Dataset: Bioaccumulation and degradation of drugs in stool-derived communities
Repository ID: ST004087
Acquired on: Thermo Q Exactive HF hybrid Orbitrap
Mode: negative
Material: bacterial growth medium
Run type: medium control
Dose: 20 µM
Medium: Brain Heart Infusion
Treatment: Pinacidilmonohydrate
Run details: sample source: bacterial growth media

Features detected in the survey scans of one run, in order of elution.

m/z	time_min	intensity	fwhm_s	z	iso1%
117.074	2.68	1.6e5	7	-	-
133.042	2.68	1.4e5	6	-	-
421.183	2.69	1.6e6	3	1	14
435.189	2.69	1.3e6	3	1	29
495.258	2.69	5.3e5	2	-	-
202.997	2.69	3.2e5	3	-	-
633.291	2.69	2.8e5	2	-	-
413.205	2.69	2.4e5	2	-	-
359.157	2.69	2.4e5	3	-	-
306.113	2.69	2.0e5	5	-	-
457.231	2.69	1.9e5	2	-	-
61.032	2.69	1.5e5	3	-	-
315.168	2.70	1.4e6	5	1	14
526.216	2.70	1.4e6	2	1	23
226.039	2.70	1.3e6	4	-	-
375.189	2.70	3.7e5	5	-	-
458.226	2.70	3.5e5	4	-	-
190.280	2.70	3.4e5	5	-	-
210.991	2.70	3.1e5	3	-	-
359.194	2.70	2.7e5	10	-	-
216.051	2.70	2.7e5	2	-	-
201.099	2.70	2.7e5	2	-	-
262.057	2.70	2.6e5	10	-	-
513.268	2.70	1.9e5	5	-	-
206.049	2.70	1.8e5	3	-	-
128.959	2.70	1.5e5	5	-	-
171.077	2.70	1.0e6	2	-	-
753.380	2.70	1.0e6	2	1	38
298.115	2.70	9.9e5	2	-	-
267.099	2.70	9.7e5	4	-	-
72.008	2.70	9.3e5	2	-	-
331.162	2.70	7.1e5	6	-	-
259.091	2.70	7.0e5	2	-	-
476.153	2.70	6.7e5	3	-	-
186.038	2.70	6.5e5	3	-	-
187.941	2.70	5.5e5	7	-	-
317.136	2.70	5.1e5	2	-	-
119.047	2.70	3.7e5	2	-	-
292.140	2.70	3.5e5	5	-	-
206.067	2.70	3.4e5	2	-	-
396.054	2.70	3.4e5	2	-	-
574.273	2.70	3.2e5	3	-	-
61.279	2.70	3.0e5	2	-	-
276.102	2.70	2.9e5	2	-	-
258.979	2.70	2.8e5	2	-	-
61.278	2.70	2.6e5	5	-	-
359.108	2.70	1.5e5	2	-	-
173.056	2.70	1.3e5	4	-	-
94.980	2.71	1.6e6	2	-	-
309.109	2.71	1.4e6	2	1	13
256.130	2.71	1.3e6	2	-	-
170.990	2.71	1.2e6	2	-	-
628.311	2.71	9.4e5	3	1	46
182.057	2.71	8.2e5	2	-	-
379.173	2.71	6.6e5	5	-	-
140.966	2.71	5.5e5	2	-	-
349.162	2.71	4.2e5	8	-	-
459.210	2.71	3.9e5	4	-	-
663.301	2.71	3.6e5	2	-	-
313.152	2.71	3.5e5	2	-	-
372.105	2.71	2.7e5	2	-	-
204.051	2.71	2.5e5	4	-	-
542.163	2.71	2.1e5	2	-	-
408.142	2.71	1.6e5	4	-	-
613.267	2.72	1.5e6	2	1	36
369.044	2.72	1.3e6	2	-	-
295.094	2.72	1.2e6	2	-	-
68.995	2.72	7.8e5	39	-	-
366.131	2.72	3.6e5	2	-	-
294.110	2.72	3.5e5	2	-	-
266.079	2.72	3.3e5	2	-	-
115.087	2.72	2.4e5	2	-	-
380.147	2.72	2.0e5	6	-	-
411.163	2.72	1.3e5	2	-	-
811.422	2.72	9.6e5	2	1	44
288.120	2.72	7.2e5	2	-	-
569.295	2.72	5.8e5	2	-	-
385.137	2.72	5.8e5	3	-	-
607.215	2.72	4.9e5	2	-	-
456.210	2.72	4.1e5	3	-	-
417.199	2.72	3.6e5	11	-	-
263.107	2.72	3.6e5	2	-	-
357.178	2.72	2.8e5	2	-	-
335.146	2.72	2.7e5	3	-	-
150.042	2.72	2.1e5	2	-	-
557.222	2.72	2.0e5	3	-	-
92.006	2.72	1.4e5	6	-	-
489.203	2.73	1.2e6	2	1	21
163.024	2.73	6.9e5	2	-	-
866.392	2.73	4.0e5	2	1	62
660.312	2.73	3.5e5	2	1	53
470.189	2.73	2.5e5	4	-	-
132.066	2.73	2.1e5	2	-	-
415.147	2.73	2.0e5	4	-	-
420.199	2.73	1.9e5	3	-	-
448.242	2.73	1.7e5	2	-	-
543.279	2.74	1.4e6	2	1	29
371.121	2.74	5.3e5	2	-	-
422.178	2.74	4.9e5	2	-	-
357.251	2.74	4.2e5	3	1	28
